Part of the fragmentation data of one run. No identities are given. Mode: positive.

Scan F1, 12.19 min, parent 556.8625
90.9772 : 33;
106.9624 : 33;
107.9681 : 34;
117.0910 : 37;
158.9658 : 65;
162.0522 : 35;
216.9249 : 98;
226.9513 : 100;
465.2469 : 36;
554.3323 : 45

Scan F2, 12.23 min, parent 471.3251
90.9749 : 20;
135.0121 : 21;
165.1327 : 21;
200.9517 : 30;
215.1372 : 20;
343.2093 : 22;
395.8540 : 24;
415.2650 : 20;
469.3836 : 53;
471.3293 : 100

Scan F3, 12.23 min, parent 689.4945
216.9216 : 27;
226.9517 : 36;
322.0066 : 20;
352.8028 : 24;
409.2710 : 20;
419.9213 : 23;
518.6636 : 22;
686.4270 : 31;
687.4525 : 22;
689.4909 : 100

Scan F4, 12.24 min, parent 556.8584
158.9672 : 100;
216.9209 : 89;
218.9199 : 55;
226.9509 : 69;
253.3054 : 42;
280.1598 : 40;
282.0896 : 42;
303.0625 : 43;
516.0095 : 39;
523.8148 : 38

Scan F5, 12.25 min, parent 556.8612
62.0597 : 26;
133.0886 : 32;
162.9946 : 27;
216.9223 : 68;
218.9178 : 28;
226.9514 : 100;
272.0518 : 35;
332.0158 : 30;
350.8058 : 35;
501.3510 : 28

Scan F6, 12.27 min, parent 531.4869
90.9750 : 26;
123.1139 : 11;
158.9649 : 18;
162.0475 : 16;
190.9217 : 12;
226.9523 : 20;
227.0138 : 13;
465.3385 : 12;
465.3911 : 13;
531.4852 : 100

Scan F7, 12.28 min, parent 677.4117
106.9620 : 16;
134.0212 : 17;
203.1281 : 16;
301.0530 : 16;
337.9879 : 17;
475.0253 : 18;
503.0165 : 17;
674.4929 : 16;
675.5575 : 18;
677.4099 : 100

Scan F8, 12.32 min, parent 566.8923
90.9786 : 14;
158.9636 : 32;
212.1259 : 13;
226.9529 : 100;
262.9785 : 16;
278.2886 : 14;
282.2802 : 19;
310.3097 : 20;
327.3331 : 20;
363.0806 : 13

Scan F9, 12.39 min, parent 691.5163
158.9654 : 6;
216.9223 : 11;
218.9216 : 9;
226.9526 : 11;
577.3641 : 8;
579.3857 : 14;
642.4291 : 6;
688.5359 : 7;
689.4999 : 57;
691.5132 : 100

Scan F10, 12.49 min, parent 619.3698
156.1450 : 13;
158.9650 : 13;
176.0243 : 16;
226.9556 : 23;
347.0306 : 13;
573.3674 : 22;
615.5767 : 17;
616.5723 : 17;
617.3877 : 15;
619.3679 : 100

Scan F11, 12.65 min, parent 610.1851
149.0448 : 23;
221.0838 : 56;
239.0930 : 26;
281.0497 : 42;
285.0106 : 36;
286.0077 : 20;
299.0640 : 45;
355.0692 : 100;
356.0695 : 54;
357.0644 : 46

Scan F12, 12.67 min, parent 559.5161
150.9812 : 14;
158.9640 : 21;
162.9995 : 14;
188.0268 : 13;
216.9264 : 19;
226.9529 : 26;
493.4546 : 14;
515.3203 : 28;
536.8547 : 14;
559.5156 : 100

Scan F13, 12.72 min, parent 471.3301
128.1492 : 18;
132.9825 : 14;
135.1210 : 15;
197.1155 : 13;
200.9497 : 13;
206.9335 : 15;
288.1962 : 14;
453.2145 : 13;
469.3784 : 14;
471.3246 : 100

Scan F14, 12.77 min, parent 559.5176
149.9691 : 12;
158.9647 : 16;
216.9214 : 21;
218.9240 : 23;
226.9512 : 42;
286.0407 : 11;
352.8993 : 17;
420.9774 : 13;
557.5209 : 11;
559.5148 : 100

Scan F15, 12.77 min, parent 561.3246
114.0326 : 13;
158.9686 : 10;
184.8833 : 13;
194.0687 : 10;
216.9202 : 21;
314.9777 : 10;
369.0005 : 10;
559.3807 : 26;
559.5145 : 100;
561.3281 : 49

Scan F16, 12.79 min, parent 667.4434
90.9720 : 14;
117.0877 : 24;
158.9677 : 14;
202.2423 : 14;
226.9520 : 100;
247.8310 : 15;
360.9569 : 14;
362.9276 : 25;
665.4546 : 17;
665.5241 : 14

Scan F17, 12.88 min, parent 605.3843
216.9178 : 12;
227.9491 : 13;
322.2867 : 13;
373.2331 : 14;
424.2315 : 12;
537.3947 : 100;
538.4022 : 27;
540.4221 : 13;
589.3931 : 12;
603.4068 : 43

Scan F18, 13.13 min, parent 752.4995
89.1135 : 17;
158.9630 : 24;
352.8916 : 15;
607.3929 : 15;
617.5057 : 50;
663.4417 : 18;
685.4293 : 100;
686.4313 : 66;
686.5117 : 17;
687.4381 : 20

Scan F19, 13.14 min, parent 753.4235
51.9403 : 11;
90.9778 : 18;
174.9518 : 9;
216.9256 : 10;
584.3981 : 11;
607.4041 : 18;
618.5199 : 11;
685.4363 : 100;
686.4418 : 48;
687.4439 : 20

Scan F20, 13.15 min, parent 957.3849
90.9740 : 13;
112.9568 : 9;
117.0907 : 9;
200.1221 : 9;
226.9521 : 100;
252.8753 : 9;
298.1697 : 8;
311.0199 : 8;
685.4330 : 24;
686.4305 : 17

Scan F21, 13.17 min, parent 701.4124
133.1505 : 8;
158.9604 : 19;
181.9596 : 8;
226.9496 : 100;
362.9254 : 21;
430.9117 : 12;
439.2114 : 7;
685.4363 : 8;
687.4360 : 8;
701.4106 : 25

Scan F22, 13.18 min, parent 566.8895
90.9762 : 19;
152.8039 : 10;
158.9643 : 100;
158.9876 : 10;
226.9508 : 82;
227.9540 : 9;
300.8047 : 11;
362.9187 : 12;
502.7356 : 10;
525.9297 : 11

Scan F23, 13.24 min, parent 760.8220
101.0687 : 26;
102.0746 : 14;
158.9614 : 23;
200.9439 : 15;
216.9227 : 21;
226.9514 : 100;
294.9344 : 16;
352.8968 : 20;
362.9269 : 25;
430.9154 : 18

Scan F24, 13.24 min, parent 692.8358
216.9227 : 18;
226.9518 : 100;
226.9771 : 18;
284.9088 : 18;
352.8974 : 21;
478.8370 : 17;
496.2624 : 17;
550.5002 : 20;
551.3263 : 21;
663.4551 : 20

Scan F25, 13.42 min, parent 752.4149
200.1035 : 38;
231.0796 : 100;
244.0907 : 31;
248.1057 : 34;
359.1346 : 92;
457.1393 : 30;
474.1662 : 64;
587.2490 : 50;
588.2481 : 31;
700.3436 : 31

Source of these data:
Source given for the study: Homo sapiens
Acquired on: maXis
Preparation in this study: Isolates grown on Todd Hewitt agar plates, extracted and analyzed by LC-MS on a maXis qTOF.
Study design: Clinical bacterial isolates from cystic fibrosis patients were grown on Todd Hewitt agar and profiled by LC-MS. Runs include isolates of several species plus blanks and mixed controls.
Run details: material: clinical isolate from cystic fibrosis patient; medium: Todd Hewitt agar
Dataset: CF Strains Todd Hewitt Agar
Tags: Cystic fibrosis, bacterial isolates
MassIVE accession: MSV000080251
